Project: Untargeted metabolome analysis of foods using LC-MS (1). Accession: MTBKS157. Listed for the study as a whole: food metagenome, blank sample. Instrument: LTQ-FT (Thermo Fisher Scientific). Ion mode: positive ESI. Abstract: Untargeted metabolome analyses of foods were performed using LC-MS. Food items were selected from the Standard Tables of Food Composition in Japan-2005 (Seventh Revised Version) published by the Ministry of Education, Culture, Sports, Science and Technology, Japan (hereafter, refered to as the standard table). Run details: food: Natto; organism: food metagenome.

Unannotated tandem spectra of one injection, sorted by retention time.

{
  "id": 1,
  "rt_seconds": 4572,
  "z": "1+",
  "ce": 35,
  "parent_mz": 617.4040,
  "mz_values": [415.982, 499.387, 505.405, 518.697, 520.353, 556.468, 581.530, 585.369, 599.319, 607.847],
  "intensity_values": [90, 80, 77, 87, 92, 160, 104, 102, 999, 98]
}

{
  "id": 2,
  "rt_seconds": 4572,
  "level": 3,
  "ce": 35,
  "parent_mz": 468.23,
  "mz_values": [293.289, 321.063, 440.070],
  "intensity_values": [64, 999, 30]
}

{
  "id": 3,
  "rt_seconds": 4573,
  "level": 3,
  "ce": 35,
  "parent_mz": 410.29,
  "mz_values": [119.962, 165.885, 217.184, 245.064, 263.118, 292.343],
  "intensity_values": [116, 422, 911, 999, 949, 307]
}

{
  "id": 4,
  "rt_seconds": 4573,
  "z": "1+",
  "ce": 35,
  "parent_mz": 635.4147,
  "mz_values": [245.180, 368.396, 581.663, 588.524, 599.169, 603.060, 609.163, 616.247, 617.181, 625.546],
  "intensity_values": [75, 94, 131, 178, 261, 85, 73, 177, 999, 150]
}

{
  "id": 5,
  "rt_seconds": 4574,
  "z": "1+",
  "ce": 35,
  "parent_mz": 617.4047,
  "mz_values": [226.086, 365.219, 424.830, 441.684, 492.036, 518.538, 558.878, 581.544, 599.398, 607.897],
  "intensity_values": [69, 111, 161, 83, 73, 134, 136, 340, 999, 48]
}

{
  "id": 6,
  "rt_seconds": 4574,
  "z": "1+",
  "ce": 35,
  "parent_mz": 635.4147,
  "mz_values": [364.968, 471.227, 502.047, 539.594, 565.439, 569.382, 577.046, 578.268, 618.335, 626.581],
  "intensity_values": [674, 549, 858, 499, 477, 448, 509, 468, 999, 426]
}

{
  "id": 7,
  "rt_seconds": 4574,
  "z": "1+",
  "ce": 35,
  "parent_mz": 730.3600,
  "mz_values": [263.194, 293.242, 321.133, 410.306, 468.186, 565.273, 712.402],
  "intensity_values": [422, 89, 520, 484, 999, 83, 80]
}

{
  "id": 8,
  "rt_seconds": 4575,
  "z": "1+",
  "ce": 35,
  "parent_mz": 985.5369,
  "mz_values": [445.258, 644.381, 663.133, 742.297, 787.827, 809.560, 822.767, 839.771, 868.454, 968.279],
  "intensity_values": [203, 323, 719, 181, 249, 317, 279, 169, 999, 748]
}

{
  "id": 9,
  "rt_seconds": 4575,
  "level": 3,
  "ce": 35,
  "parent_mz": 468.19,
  "mz_values": [293.206, 321.034, 440.245],
  "intensity_values": [81, 999, 88]
}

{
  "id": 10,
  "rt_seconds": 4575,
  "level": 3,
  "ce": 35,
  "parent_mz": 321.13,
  "mz_values": [293.172],
  "intensity_values": [999]
}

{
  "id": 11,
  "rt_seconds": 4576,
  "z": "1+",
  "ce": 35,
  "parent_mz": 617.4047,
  "mz_values": [245.271, 423.493, 441.256, 526.384, 553.550, 554.797, 581.003, 598.688, 599.398, 600.102],
  "intensity_values": [59, 146, 163, 56, 64, 62, 87, 224, 999, 139]
}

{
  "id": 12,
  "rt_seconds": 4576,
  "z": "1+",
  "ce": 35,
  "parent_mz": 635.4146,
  "mz_values": [348.332, 436.362, 487.421, 504.419, 518.418, 522.722, 540.434, 563.465, 606.420, 618.344],
  "intensity_values": [733, 637, 695, 844, 348, 480, 654, 478, 999, 999]
}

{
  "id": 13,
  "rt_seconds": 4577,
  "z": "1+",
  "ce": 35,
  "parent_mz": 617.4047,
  "mz_values": [423.330, 424.516, 441.431, 494.375, 563.402, 573.234, 581.598, 599.375, 600.389, 601.379],
  "intensity_values": [266, 157, 155, 154, 194, 206, 171, 999, 777, 196]
}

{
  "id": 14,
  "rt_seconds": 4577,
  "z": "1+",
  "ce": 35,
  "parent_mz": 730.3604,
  "mz_values": [245.229, 263.187, 293.231, 321.127, 410.320, 440.262, 468.219, 565.279, 666.415, 712.329],
  "intensity_values": [31, 426, 151, 519, 485, 50, 999, 102, 31, 92]
}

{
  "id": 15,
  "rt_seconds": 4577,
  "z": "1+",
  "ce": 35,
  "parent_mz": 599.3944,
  "mz_values": [217.074, 245.282, 247.262, 351.299, 405.377, 421.394, 423.417, 441.345, 563.333, 581.437],
  "intensity_values": [57, 58, 67, 118, 364, 64, 823, 410, 87, 999]
}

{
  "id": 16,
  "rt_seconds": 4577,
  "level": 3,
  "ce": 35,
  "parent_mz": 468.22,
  "mz_values": [293.321, 321.087, 440.391],
  "intensity_values": [61, 999, 51]
}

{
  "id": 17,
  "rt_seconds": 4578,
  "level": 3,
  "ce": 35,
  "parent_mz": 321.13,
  "mz_values": [293.189],
  "intensity_values": [999]
}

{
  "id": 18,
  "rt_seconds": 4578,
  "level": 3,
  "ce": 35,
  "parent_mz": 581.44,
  "mz_values": [188.988, 241.284, 269.336, 281.259, 365.435, 390.951, 403.300, 405.450, 417.401, 563.399],
  "intensity_values": [253, 204, 400, 268, 245, 212, 296, 999, 328, 548]
}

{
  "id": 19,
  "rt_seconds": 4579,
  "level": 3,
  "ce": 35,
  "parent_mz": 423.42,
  "mz_values": [135.199, 161.156, 203.255, 205.008, 207.138, 231.124, 233.471, 295.148, 367.473, 405.430],
  "intensity_values": [352, 393, 699, 366, 349, 574, 501, 445, 714, 999]
}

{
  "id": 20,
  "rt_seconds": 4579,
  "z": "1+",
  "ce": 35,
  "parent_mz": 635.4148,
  "mz_values": [302.293, 339.419, 451.051, 563.801, 580.448, 600.592, 616.604, 618.469, 619.392, 627.783],
  "intensity_values": [693, 343, 562, 727, 308, 499, 779, 875, 513, 999]
}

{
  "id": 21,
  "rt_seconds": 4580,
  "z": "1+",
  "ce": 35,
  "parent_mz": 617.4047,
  "mz_values": [416.314, 423.514, 441.112, 487.276, 581.202, 586.085, 599.354, 600.437, 602.783, 610.259],
  "intensity_values": [236, 205, 134, 119, 253, 190, 999, 984, 119, 211]
}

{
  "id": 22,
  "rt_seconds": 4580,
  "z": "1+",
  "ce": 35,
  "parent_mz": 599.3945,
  "mz_values": [247.158, 351.319, 365.185, 379.367, 405.432, 423.395, 441.474, 563.390, 571.413, 581.443],
  "intensity_values": [62, 109, 95, 59, 190, 444, 306, 60, 40, 999]
}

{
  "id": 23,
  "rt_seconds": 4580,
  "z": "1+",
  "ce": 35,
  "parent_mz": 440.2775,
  "mz_values": [336.155, 412.453, 422.268],
  "intensity_values": [50, 81, 999]
}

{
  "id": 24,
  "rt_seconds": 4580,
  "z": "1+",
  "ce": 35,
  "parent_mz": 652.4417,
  "mz_values": [229.155, 423.274, 441.503, 528.925, 579.373, 599.276, 616.560, 617.317, 634.232, 635.252],
  "intensity_values": [105, 123, 209, 148, 109, 565, 384, 999, 383, 294]
}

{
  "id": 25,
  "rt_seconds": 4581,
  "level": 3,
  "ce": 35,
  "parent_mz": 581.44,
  "mz_values": [269.252, 281.273, 365.475, 403.513, 405.516, 417.254, 423.373, 545.271, 563.320, 572.451],
  "intensity_values": [999, 496, 316, 394, 585, 321, 366, 458, 791, 312]
}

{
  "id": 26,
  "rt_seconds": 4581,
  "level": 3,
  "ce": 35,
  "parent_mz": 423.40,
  "mz_values": [203.018, 215.424, 229.321, 231.317, 245.241, 271.300, 285.206, 309.615, 351.501, 405.362],
  "intensity_values": [685, 200, 198, 132, 274, 435, 344, 685, 162, 999]
}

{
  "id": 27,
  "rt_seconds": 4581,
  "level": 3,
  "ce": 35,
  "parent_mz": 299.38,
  "mz_values": [95.066, 97.003, 109.044, 111.125, 123.039, 125.018, 136.899, 150.947, 207.163, 243.172],
  "intensity_values": [193, 141, 283, 189, 454, 300, 247, 267, 146, 999]
}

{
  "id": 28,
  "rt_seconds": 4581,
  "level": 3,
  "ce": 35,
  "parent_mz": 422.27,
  "mz_values": [168.873, 320.257, 379.151, 404.497],
  "intensity_values": [120, 150, 999, 58]
}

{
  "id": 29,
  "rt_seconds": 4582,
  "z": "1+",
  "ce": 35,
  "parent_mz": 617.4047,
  "mz_values": [304.262, 423.455, 424.403, 441.381, 442.463, 547.857, 558.749, 581.679, 599.440, 600.450],
  "intensity_values": [225, 605, 288, 342, 278, 287, 771, 250, 999, 936]
}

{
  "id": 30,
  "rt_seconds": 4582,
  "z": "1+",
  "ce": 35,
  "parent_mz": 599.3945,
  "mz_values": [247.239, 351.148, 365.331, 379.349, 405.488, 419.350, 421.423, 423.389, 441.428, 581.428],
  "intensity_values": [46, 90, 62, 62, 206, 45, 70, 551, 311, 999]
}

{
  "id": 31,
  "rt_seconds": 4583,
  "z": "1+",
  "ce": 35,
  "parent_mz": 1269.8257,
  "mz_values": [473.063, 637.168, 788.641, 976.101, 981.524, 1007.623, 1133.989, 1171.770, 1181.598, 1251.917],
  "intensity_values": [350, 271, 592, 448, 161, 177, 347, 152, 999, 267]
}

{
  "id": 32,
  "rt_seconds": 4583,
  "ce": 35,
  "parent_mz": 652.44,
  "mz_values": [441.318, 459.054, 594.302, 599.270, 615.796, 617.192, 629.406, 634.132, 635.117, 641.931],
  "intensity_values": [118, 116, 84, 631, 89, 999, 61, 78, 166, 62]
}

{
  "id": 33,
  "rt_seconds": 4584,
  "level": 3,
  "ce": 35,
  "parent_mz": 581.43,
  "mz_values": [225.529, 241.270, 281.312, 295.272, 405.385, 417.477, 445.409, 457.349, 499.365, 539.363],
  "intensity_values": [272, 188, 483, 219, 999, 210, 216, 288, 199, 243]
}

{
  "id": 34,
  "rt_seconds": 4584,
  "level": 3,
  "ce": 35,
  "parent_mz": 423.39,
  "mz_values": [117.710, 161.005, 201.187, 203.223, 229.111, 241.298, 255.445, 259.218, 273.163, 405.417],
  "intensity_values": [257, 209, 514, 430, 213, 190, 183, 259, 392, 999]
}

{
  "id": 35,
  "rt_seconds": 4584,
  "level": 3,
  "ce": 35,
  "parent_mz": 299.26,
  "mz_values": [94.958, 97.077, 109.023, 111.010, 122.950, 125.024, 137.101, 151.186, 207.322, 243.273],
  "intensity_values": [225, 91, 159, 128, 270, 109, 239, 93, 91, 999]
}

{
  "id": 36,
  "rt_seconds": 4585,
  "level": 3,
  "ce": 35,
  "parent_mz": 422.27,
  "mz_values": [131.555, 246.243, 309.223, 376.468, 379.094, 394.742, 403.491, 404.395],
  "intensity_values": [59, 159, 155, 99, 999, 148, 71, 52]
}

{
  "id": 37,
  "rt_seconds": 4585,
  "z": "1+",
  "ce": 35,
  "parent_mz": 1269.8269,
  "mz_values": [657.250, 682.788, 805.638, 827.267, 1075.783, 1095.577, 1098.313, 1164.601, 1206.232, 1254.746],
  "intensity_values": [562, 388, 271, 297, 427, 999, 931, 897, 672, 617]
}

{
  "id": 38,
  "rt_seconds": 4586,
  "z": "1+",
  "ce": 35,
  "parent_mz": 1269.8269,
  "mz_values": [485.094, 661.950, 814.572, 829.528, 879.159, 889.545, 922.449, 1040.383, 1107.997, 1252.083],
  "intensity_values": [330, 436, 573, 357, 281, 143, 774, 281, 349, 999]
}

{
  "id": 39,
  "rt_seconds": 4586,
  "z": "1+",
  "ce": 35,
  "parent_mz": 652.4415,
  "mz_values": [423.474, 441.360, 537.633, 599.317, 616.947, 617.575, 620.370, 634.529, 635.286, 642.989],
  "intensity_values": [174, 245, 87, 878, 999, 304, 84, 211, 249, 101]
}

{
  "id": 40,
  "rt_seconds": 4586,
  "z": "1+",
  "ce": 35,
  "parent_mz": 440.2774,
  "mz_values": [299.261, 422.237],
  "intensity_values": [999, 67]
}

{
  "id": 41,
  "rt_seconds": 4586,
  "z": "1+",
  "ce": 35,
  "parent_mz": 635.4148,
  "mz_values": [378.175, 424.275, 425.165, 512.548, 533.468, 598.524, 601.492, 602.333, 619.040, 619.979],
  "intensity_values": [244, 386, 298, 289, 210, 416, 173, 300, 999, 679]
}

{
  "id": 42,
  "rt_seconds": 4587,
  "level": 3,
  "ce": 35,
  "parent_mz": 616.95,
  "mz_values": [157.843, 530.779],
  "intensity_values": [282, 999]
}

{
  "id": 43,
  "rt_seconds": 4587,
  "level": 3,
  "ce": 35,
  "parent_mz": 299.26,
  "mz_values": [94.957, 97.031, 109.078, 111.029, 123.045, 124.886, 137.037, 151.195, 207.126, 243.171],
  "intensity_values": [216, 88, 212, 155, 263, 109, 230, 116, 124, 999]
}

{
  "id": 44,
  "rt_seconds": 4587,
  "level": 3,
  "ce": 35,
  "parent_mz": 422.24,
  "mz_values": [221.937, 254.319, 295.427, 318.974, 321.432, 379.008],
  "intensity_values": [95, 715, 146, 179, 106, 999]
}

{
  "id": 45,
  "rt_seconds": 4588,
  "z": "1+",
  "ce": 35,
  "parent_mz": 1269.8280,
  "mz_values": [417.725, 586.154, 882.138, 968.539, 1049.162, 1133.609, 1192.216, 1206.116, 1223.728],
  "intensity_values": [313, 292, 327, 999, 443, 956, 611, 179, 583]
}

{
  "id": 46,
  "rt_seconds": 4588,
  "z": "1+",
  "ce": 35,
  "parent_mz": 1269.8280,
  "mz_values": [555.147, 600.856, 735.131, 843.577, 1139.909, 1163.486],
  "intensity_values": [950, 403, 896, 716, 999, 557]
}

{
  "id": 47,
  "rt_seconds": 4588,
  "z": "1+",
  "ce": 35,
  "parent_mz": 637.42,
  "mz_values": [264.223, 298.018, 462.353, 472.188, 486.468, 583.858, 595.987, 619.389, 622.461, 629.463],
  "intensity_values": [338, 715, 414, 411, 296, 412, 368, 999, 339, 563]
}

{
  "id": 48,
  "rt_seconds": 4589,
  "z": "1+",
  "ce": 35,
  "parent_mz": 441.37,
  "mz_values": [195.054, 217.182, 219.140, 233.259, 261.292, 299.255, 300.266, 383.263, 405.424, 423.383],
  "intensity_values": [39, 51, 42, 34, 49, 278, 999, 38, 66, 959]
}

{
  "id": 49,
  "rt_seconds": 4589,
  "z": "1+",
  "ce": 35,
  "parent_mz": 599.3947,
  "mz_values": [351.199, 365.215, 379.297, 405.328, 423.298, 424.390, 441.313, 442.341, 581.420, 582.476],
  "intensity_values": [110, 85, 82, 321, 593, 161, 364, 100, 999, 335]
}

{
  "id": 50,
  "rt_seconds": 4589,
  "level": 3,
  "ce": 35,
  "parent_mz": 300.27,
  "mz_values": [94.908, 110.123, 110.911, 123.083, 125.077, 137.147, 152.056, 224.340, 243.223, 244.399],
  "intensity_values": [92, 97, 159, 150, 235, 161, 84, 109, 129, 999]
}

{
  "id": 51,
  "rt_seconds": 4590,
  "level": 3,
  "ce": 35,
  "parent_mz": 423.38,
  "mz_values": [203.066, 217.050, 229.237, 231.217, 257.263, 267.306, 268.981, 281.410, 365.405, 405.500],
  "intensity_values": [718, 436, 586, 358, 418, 533, 364, 535, 627, 999]
}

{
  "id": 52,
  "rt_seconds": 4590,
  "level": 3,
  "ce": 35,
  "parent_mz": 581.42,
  "mz_values": [212.947, 229.174, 247.172, 257.452, 283.574, 363.870, 421.662, 423.681, 457.195, 563.563],
  "intensity_values": [485, 618, 338, 485, 444, 451, 703, 999, 465, 371]
}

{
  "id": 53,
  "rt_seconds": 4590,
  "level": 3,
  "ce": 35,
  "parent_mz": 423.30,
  "mz_values": [147.315, 159.137, 175.142, 203.237, 273.157, 297.370, 311.744, 327.421, 367.488, 405.318],
  "intensity_values": [239, 176, 181, 184, 191, 157, 186, 195, 238, 999]
}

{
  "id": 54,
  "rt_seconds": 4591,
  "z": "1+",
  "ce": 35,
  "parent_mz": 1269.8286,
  "mz_values": [797.500, 798.610, 808.848, 940.950, 950.686, 952.999, 1046.671, 1149.194],
  "intensity_values": [267, 966, 267, 987, 591, 605, 999, 551]
}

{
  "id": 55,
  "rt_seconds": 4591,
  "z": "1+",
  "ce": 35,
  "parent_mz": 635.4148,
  "mz_values": [341.402, 368.447, 445.392, 482.087, 491.509, 495.154, 498.737, 580.935, 591.401, 606.631],
  "intensity_values": [238, 267, 252, 341, 382, 212, 425, 329, 435, 999]
}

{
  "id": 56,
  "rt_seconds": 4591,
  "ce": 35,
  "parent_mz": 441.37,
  "mz_values": [203.141, 261.228, 300.322, 383.306, 405.426, 411.301, 423.355],
  "intensity_values": [38, 36, 999, 54, 64, 63, 978]
}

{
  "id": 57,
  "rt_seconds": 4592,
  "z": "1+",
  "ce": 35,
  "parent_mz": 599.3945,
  "mz_values": [351.301, 365.209, 405.280, 421.461, 423.368, 424.491, 441.295, 442.328, 581.424, 582.446],
  "intensity_values": [128, 120, 313, 93, 600, 175, 428, 89, 999, 399]
}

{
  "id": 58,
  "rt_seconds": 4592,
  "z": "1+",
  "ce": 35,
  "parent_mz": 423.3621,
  "mz_values": [189.147, 203.151, 215.207, 217.266, 245.192, 257.279, 269.236, 313.240, 365.308, 405.347],
  "intensity_values": [112, 218, 125, 214, 110, 129, 113, 126, 340, 999]
}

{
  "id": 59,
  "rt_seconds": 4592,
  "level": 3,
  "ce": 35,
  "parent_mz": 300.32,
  "mz_values": [94.798, 95.985, 103.015, 108.960, 124.862, 151.108, 151.962, 206.318, 226.429, 244.092],
  "intensity_values": [151, 178, 117, 139, 144, 184, 123, 275, 165, 999]
}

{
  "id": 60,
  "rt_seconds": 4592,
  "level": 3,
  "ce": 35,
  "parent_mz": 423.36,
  "mz_values": [161.127, 163.059, 197.436, 203.171, 227.452, 267.078, 281.447, 295.334, 315.411, 405.317],
  "intensity_values": [174, 166, 162, 358, 314, 279, 277, 271, 162, 999]
}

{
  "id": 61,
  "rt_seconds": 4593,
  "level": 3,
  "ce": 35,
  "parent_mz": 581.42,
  "mz_values": [225.068, 240.225, 269.175, 349.147, 403.401, 405.382, 417.485, 419.475, 435.616, 563.419],
  "intensity_values": [197, 278, 646, 328, 999, 325, 242, 269, 198, 519]
}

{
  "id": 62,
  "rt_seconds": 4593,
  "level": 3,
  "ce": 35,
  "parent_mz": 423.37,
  "mz_values": [175.032, 215.130, 269.438, 281.291, 283.377, 285.206, 295.375, 313.103, 329.455, 405.524],
  "intensity_values": [278, 304, 479, 313, 276, 284, 284, 637, 652, 999]
}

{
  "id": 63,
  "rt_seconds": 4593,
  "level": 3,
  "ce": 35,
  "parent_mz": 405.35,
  "mz_values": [151.315, 173.338, 185.231, 213.202, 217.018, 229.308, 241.124, 281.381, 283.135, 350.097],
  "intensity_values": [831, 836, 565, 887, 972, 753, 999, 772, 586, 778]
}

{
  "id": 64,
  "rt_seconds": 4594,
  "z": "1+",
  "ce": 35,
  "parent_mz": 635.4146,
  "mz_values": [428.465, 441.376, 458.531, 478.142, 554.032, 581.456, 599.385, 603.126, 616.694, 617.299],
  "intensity_values": [81, 150, 100, 90, 75, 145, 436, 110, 291, 999]
}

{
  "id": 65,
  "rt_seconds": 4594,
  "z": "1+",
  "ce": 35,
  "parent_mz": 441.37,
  "mz_values": [215.025, 217.146, 247.231, 261.182, 300.355, 316.302, 329.290, 365.372, 411.323, 423.449],
  "intensity_values": [34, 72, 49, 56, 824, 34, 43, 40, 71, 999]
}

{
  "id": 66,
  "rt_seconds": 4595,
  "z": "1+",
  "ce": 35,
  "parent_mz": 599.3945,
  "mz_values": [405.416, 406.407, 421.370, 423.280, 424.266, 431.346, 440.777, 442.383, 581.528, 582.382],
  "intensity_values": [300, 163, 79, 560, 378, 77, 74, 267, 685, 999]
}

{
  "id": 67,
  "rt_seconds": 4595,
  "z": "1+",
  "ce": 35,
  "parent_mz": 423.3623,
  "mz_values": [177.124, 203.200, 217.110, 229.179, 231.110, 245.282, 269.310, 313.272, 365.437, 405.329],
  "intensity_values": [104, 128, 139, 140, 139, 133, 122, 119, 293, 999]
}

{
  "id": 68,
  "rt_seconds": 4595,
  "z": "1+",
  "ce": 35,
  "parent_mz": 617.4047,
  "mz_values": [397.933, 491.334, 494.340, 547.590, 574.831, 576.464, 583.545, 587.463, 601.429, 606.595],
  "intensity_values": [134, 145, 999, 131, 212, 261, 244, 197, 784, 290]
}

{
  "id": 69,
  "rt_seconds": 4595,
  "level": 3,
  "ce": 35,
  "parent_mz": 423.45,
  "mz_values": [147.086, 189.275, 203.150, 245.327, 269.331, 287.162, 299.030, 313.327, 377.198, 405.394],
  "intensity_values": [158, 228, 227, 287, 452, 139, 121, 124, 102, 999]
}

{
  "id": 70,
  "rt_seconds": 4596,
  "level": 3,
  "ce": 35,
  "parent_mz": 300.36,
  "mz_values": [94.905, 109.807, 112.080, 122.965, 137.098, 223.247, 243.317, 244.280, 245.191, 260.762],
  "intensity_values": [339, 236, 89, 84, 100, 98, 190, 999, 104, 170]
}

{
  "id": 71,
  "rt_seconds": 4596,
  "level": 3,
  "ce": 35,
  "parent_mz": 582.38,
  "mz_values": [243.305, 268.159, 366.588, 372.288, 375.426, 377.241, 405.572, 406.434, 423.674, 432.583],
  "intensity_values": [598, 818, 999, 942, 899, 762, 862, 924, 660, 820]
}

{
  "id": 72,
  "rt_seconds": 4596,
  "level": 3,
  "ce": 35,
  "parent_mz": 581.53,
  "mz_values": [255.358, 281.270, 297.187, 323.216, 403.430, 405.415, 445.442, 471.273, 524.660, 540.475],
  "intensity_values": [354, 533, 633, 360, 462, 999, 351, 346, 349, 605]
}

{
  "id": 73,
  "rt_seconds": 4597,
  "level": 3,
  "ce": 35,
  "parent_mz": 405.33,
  "mz_values": [136.998, 199.310, 227.297, 255.231, 267.307, 276.153, 295.481, 349.406, 363.357, 387.269],
  "intensity_values": [317, 334, 421, 297, 999, 374, 267, 743, 735, 667]
}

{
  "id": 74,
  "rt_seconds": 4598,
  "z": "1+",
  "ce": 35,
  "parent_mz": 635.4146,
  "mz_values": [370.243, 373.288, 408.916, 496.133, 568.969, 599.365, 600.217, 613.871, 617.154, 626.484],
  "intensity_values": [63, 96, 71, 84, 96, 867, 129, 155, 999, 69]
}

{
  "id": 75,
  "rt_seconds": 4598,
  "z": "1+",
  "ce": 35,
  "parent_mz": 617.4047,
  "mz_values": [295.335, 405.443, 423.428, 441.236, 492.183, 555.404, 574.666, 580.891, 592.562, 599.232],
  "intensity_values": [131, 78, 133, 66, 74, 104, 64, 124, 72, 999]
}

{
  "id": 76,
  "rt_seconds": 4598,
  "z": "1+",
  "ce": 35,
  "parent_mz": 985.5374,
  "mz_values": [716.432, 761.932, 815.964, 884.876, 897.762, 906.601, 926.700, 935.053, 938.702, 966.934],
  "intensity_values": [418, 355, 322, 999, 551, 278, 319, 270, 301, 569]
}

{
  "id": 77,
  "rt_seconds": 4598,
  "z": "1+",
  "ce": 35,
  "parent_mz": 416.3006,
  "mz_values": [380.339, 398.282],
  "intensity_values": [280, 999]
}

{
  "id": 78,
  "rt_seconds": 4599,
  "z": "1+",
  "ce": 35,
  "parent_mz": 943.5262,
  "mz_values": [689.285, 746.184, 812.402, 834.498, 850.617, 856.881, 859.721, 907.391, 920.176, 930.972],
  "intensity_values": [382, 331, 371, 999, 330, 787, 393, 358, 385, 363]
}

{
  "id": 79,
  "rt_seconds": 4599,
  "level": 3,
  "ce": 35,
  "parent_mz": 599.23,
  "mz_values": [261.398, 294.133, 405.432, 418.427, 423.517, 475.646, 538.529, 555.576, 557.328, 581.411],
  "intensity_values": [266, 228, 378, 452, 572, 266, 215, 506, 254, 999]
}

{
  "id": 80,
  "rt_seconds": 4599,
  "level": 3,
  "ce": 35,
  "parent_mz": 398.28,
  "mz_values": [362.276, 380.347],
  "intensity_values": [42, 999]
}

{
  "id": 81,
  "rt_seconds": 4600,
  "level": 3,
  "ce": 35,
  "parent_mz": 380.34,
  "mz_values": [210.031, 226.111, 240.063, 261.260, 278.625, 279.342, 334.319, 336.335, 352.276, 362.346],
  "intensity_values": [251, 146, 98, 134, 111, 520, 999, 110, 429, 508]
}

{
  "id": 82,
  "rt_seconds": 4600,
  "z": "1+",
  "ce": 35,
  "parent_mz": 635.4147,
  "mz_values": [260.118, 490.141, 502.560, 581.374, 595.166, 599.304, 616.901, 617.642, 618.726, 626.071],
  "intensity_values": [119, 115, 110, 139, 145, 971, 999, 546, 243, 354]
}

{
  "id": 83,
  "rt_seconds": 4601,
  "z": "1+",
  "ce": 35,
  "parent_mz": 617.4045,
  "mz_values": [287.274, 295.156, 441.256, 457.373, 492.385, 553.761, 581.139, 594.992, 599.338, 608.013],
  "intensity_values": [56, 53, 171, 60, 60, 57, 142, 108, 999, 70]
}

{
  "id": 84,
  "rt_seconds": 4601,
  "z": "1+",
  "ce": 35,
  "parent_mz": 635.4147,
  "mz_values": [439.383, 504.923, 523.444, 533.045, 591.032, 603.122, 603.922, 618.334, 621.661, 623.176],
  "intensity_values": [210, 234, 292, 341, 245, 243, 242, 999, 337, 407]
}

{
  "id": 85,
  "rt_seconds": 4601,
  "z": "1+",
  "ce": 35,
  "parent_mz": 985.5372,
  "mz_values": [659.226, 708.423, 814.425, 854.420, 875.448, 888.860, 895.352, 906.814, 926.063, 953.025],
  "intensity_values": [336, 344, 397, 460, 666, 362, 999, 435, 840, 646]
}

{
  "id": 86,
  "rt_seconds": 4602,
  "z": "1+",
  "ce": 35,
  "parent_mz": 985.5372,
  "mz_values": [638.907, 828.946, 864.990, 867.140, 925.563, 928.351, 932.567, 950.638, 968.490, 969.504],
  "intensity_values": [472, 300, 371, 263, 263, 237, 270, 434, 734, 999]
}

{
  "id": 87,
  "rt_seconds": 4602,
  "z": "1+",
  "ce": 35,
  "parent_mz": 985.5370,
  "mz_values": [420.309, 472.470, 485.505, 821.749, 867.249, 903.041, 908.804, 943.562, 966.832, 968.511],
  "intensity_values": [429, 161, 196, 324, 447, 176, 913, 370, 302, 999]
}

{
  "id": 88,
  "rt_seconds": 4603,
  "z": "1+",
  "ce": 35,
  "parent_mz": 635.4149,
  "mz_values": [323.220, 400.336, 457.130, 498.170, 523.410, 577.416, 596.981, 605.918, 618.138, 627.617],
  "intensity_values": [508, 273, 340, 340, 265, 708, 673, 449, 999, 288]
}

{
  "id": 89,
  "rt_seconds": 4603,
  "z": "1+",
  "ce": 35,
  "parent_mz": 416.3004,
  "mz_values": [380.340, 398.276],
  "intensity_values": [280, 999]
}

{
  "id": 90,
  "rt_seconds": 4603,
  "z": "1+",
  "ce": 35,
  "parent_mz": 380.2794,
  "mz_values": [119.997, 177.114, 243.266, 261.298, 279.195, 324.326, 334.317, 336.360, 344.335, 362.263],
  "intensity_values": [261, 58, 373, 999, 56, 52, 86, 225, 93, 917]
}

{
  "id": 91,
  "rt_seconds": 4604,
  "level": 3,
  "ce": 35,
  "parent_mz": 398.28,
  "mz_values": [279.208, 380.338],
  "intensity_values": [33, 999]
}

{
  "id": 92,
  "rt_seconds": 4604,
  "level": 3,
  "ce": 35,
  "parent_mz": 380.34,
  "mz_values": [210.114, 226.146, 251.291, 261.404, 279.275, 316.228, 318.239, 334.389, 352.373, 362.459],
  "intensity_values": [411, 158, 129, 182, 421, 74, 107, 999, 716, 799]
}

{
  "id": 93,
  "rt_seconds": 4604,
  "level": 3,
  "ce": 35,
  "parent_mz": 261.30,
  "mz_values": [145.018, 146.880, 148.944, 161.062, 163.161, 173.104, 177.366, 187.259, 233.320, 243.272],
  "intensity_values": [64, 84, 131, 72, 195, 73, 180, 67, 101, 999]
}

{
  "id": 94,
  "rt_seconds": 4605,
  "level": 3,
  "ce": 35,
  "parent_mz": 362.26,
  "mz_values": [155.833, 217.279, 243.314, 261.362, 306.284, 316.427, 318.425, 320.689, 334.377, 344.326],
  "intensity_values": [164, 155, 321, 999, 125, 714, 349, 128, 336, 607]
}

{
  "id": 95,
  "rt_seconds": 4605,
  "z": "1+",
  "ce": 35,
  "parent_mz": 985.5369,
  "mz_values": [624.525, 662.293, 666.161, 800.674, 811.726, 864.421, 895.440, 917.839, 941.634, 969.543],
  "intensity_values": [481, 700, 643, 494, 586, 947, 499, 772, 832, 999]
}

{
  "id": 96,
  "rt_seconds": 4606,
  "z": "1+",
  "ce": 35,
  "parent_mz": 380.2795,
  "mz_values": [120.006, 243.180, 261.225, 279.183, 286.171, 298.155, 334.340, 336.303, 344.273, 362.323],
  "intensity_values": [270, 308, 999, 64, 47, 53, 95, 240, 95, 767]
}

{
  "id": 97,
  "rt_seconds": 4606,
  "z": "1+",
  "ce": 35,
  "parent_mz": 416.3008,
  "mz_values": [380.341, 398.253],
  "intensity_values": [313, 999]
}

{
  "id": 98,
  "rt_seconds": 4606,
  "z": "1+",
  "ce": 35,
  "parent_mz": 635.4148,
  "mz_values": [245.209, 374.234, 399.800, 413.129, 512.589, 521.309, 600.189, 605.081, 618.299, 625.958],
  "intensity_values": [539, 444, 384, 468, 406, 484, 402, 392, 610, 999]
}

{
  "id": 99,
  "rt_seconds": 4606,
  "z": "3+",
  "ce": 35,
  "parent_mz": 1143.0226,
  "mz_values": [1848.867, 1915.060, 1916.589, 1921.565, 1947.736, 1949.499, 1970.097, 1986.222, 1989.807, 1990.892],
  "intensity_values": [182, 145, 978, 298, 587, 999, 464, 401, 979, 926]
}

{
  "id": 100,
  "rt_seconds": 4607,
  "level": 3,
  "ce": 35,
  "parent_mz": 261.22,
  "mz_values": [94.871, 147.059, 159.174, 161.022, 163.101, 165.138, 173.129, 176.999, 233.385, 243.278],
  "intensity_values": [68, 99, 121, 97, 114, 109, 162, 175, 71, 999]
}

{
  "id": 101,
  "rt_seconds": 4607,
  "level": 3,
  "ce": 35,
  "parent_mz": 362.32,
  "mz_values": [156.052, 209.902, 243.182, 261.254, 278.437, 282.489, 316.370, 318.278, 334.267, 344.206],
  "intensity_values": [163, 163, 374, 999, 174, 259, 824, 354, 485, 507]
}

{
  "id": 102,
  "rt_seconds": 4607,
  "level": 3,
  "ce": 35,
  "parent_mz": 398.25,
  "mz_values": [380.340],
  "intensity_values": [999]
}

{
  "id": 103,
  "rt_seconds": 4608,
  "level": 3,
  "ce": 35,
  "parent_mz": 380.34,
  "mz_values": [178.053, 210.203, 226.288, 261.249, 279.203, 308.543, 334.331, 350.410, 352.349, 362.326],
  "intensity_values": [72, 177, 92, 124, 255, 82, 999, 94, 414, 475]
}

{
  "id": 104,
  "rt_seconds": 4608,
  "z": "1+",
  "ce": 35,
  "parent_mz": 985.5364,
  "mz_values": [353.439, 425.384, 581.233, 791.691, 853.016, 866.391, 938.381, 952.124, 952.815, 960.341],
  "intensity_values": [330, 327, 687, 472, 371, 744, 704, 368, 999, 695]
}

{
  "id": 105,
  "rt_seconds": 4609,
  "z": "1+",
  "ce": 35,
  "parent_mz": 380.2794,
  "mz_values": [119.989, 243.184, 261.179, 279.144, 296.188, 298.160, 334.382, 336.310, 344.316, 362.299],
  "intensity_values": [227, 326, 999, 85, 44, 46, 115, 252, 71, 814]
}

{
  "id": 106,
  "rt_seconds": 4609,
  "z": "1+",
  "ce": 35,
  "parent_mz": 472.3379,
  "mz_values": [329.398, 355.406, 426.337, 454.329],
  "intensity_values": [335, 622, 354, 999]
}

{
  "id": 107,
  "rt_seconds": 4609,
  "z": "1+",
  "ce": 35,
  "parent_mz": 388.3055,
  "mz_values": [352.237, 370.317],
  "intensity_values": [116, 999]
}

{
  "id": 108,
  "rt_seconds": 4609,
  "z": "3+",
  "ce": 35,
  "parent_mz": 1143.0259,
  "mz_values": [733.036, 1843.597, 1919.799, 1930.608, 1965.452, 1974.846, 1977.376, 1988.786, 1994.551, 1998.529],
  "intensity_values": [56, 52, 68, 66, 70, 49, 999, 180, 153, 131]
}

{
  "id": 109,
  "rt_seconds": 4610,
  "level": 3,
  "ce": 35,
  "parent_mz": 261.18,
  "mz_values": [135.172, 145.192, 147.052, 148.987, 161.165, 163.179, 177.037, 201.322, 233.458, 243.224],
  "intensity_values": [70, 50, 60, 97, 67, 83, 174, 30, 35, 999]
}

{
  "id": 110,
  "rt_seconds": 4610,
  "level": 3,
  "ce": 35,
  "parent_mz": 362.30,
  "mz_values": [189.217, 243.228, 261.307, 268.217, 296.393, 300.298, 316.348, 318.286, 334.168, 344.506],
  "intensity_values": [188, 365, 997, 396, 292, 293, 999, 613, 700, 557]
}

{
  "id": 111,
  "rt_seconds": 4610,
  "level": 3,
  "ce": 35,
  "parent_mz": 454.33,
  "mz_values": [240.379, 268.189, 286.282, 355.407, 408.440, 426.359, 436.354],
  "intensity_values": [33, 76, 845, 85, 243, 999, 61]
}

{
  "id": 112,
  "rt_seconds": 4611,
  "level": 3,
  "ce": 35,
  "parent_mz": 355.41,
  "mz_values": [187.165, 200.178, 265.384, 283.285],
  "intensity_values": [999, 47, 204, 841]
}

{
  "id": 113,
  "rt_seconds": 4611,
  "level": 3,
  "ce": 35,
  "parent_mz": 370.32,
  "mz_values": [120.012, 324.163, 352.321],
  "intensity_values": [159, 324, 999]
}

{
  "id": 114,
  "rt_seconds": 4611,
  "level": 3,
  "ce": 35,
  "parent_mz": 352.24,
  "mz_values": [161.109, 200.241, 245.332, 255.579, 263.332, 268.535, 306.432, 324.179],
  "intensity_values": [37, 32, 77, 34, 197, 70, 47, 999]
}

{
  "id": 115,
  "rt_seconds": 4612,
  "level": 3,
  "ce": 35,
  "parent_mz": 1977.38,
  "mz_values": [1784.807, 1794.776, 1810.350, 1864.624, 1868.883, 1892.787, 1915.876, 1951.907, 1953.475, 1966.679],
  "intensity_values": [198, 255, 100, 449, 110, 148, 137, 157, 158, 999]
}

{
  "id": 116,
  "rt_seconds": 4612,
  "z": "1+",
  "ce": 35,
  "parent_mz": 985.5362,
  "mz_values": [435.494, 509.067, 639.495, 672.768, 730.555, 841.116, 925.587, 936.637, 963.597, 969.256],
  "intensity_values": [330, 244, 267, 366, 255, 368, 999, 346, 411, 232]
}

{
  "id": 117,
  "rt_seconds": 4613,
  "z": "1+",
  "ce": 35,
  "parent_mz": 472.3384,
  "mz_values": [355.396, 426.355, 454.303],
  "intensity_values": [703, 336, 999]
}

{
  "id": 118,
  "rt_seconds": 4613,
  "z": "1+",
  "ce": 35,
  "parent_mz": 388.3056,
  "mz_values": [352.264, 370.271],
  "intensity_values": [87, 999]
}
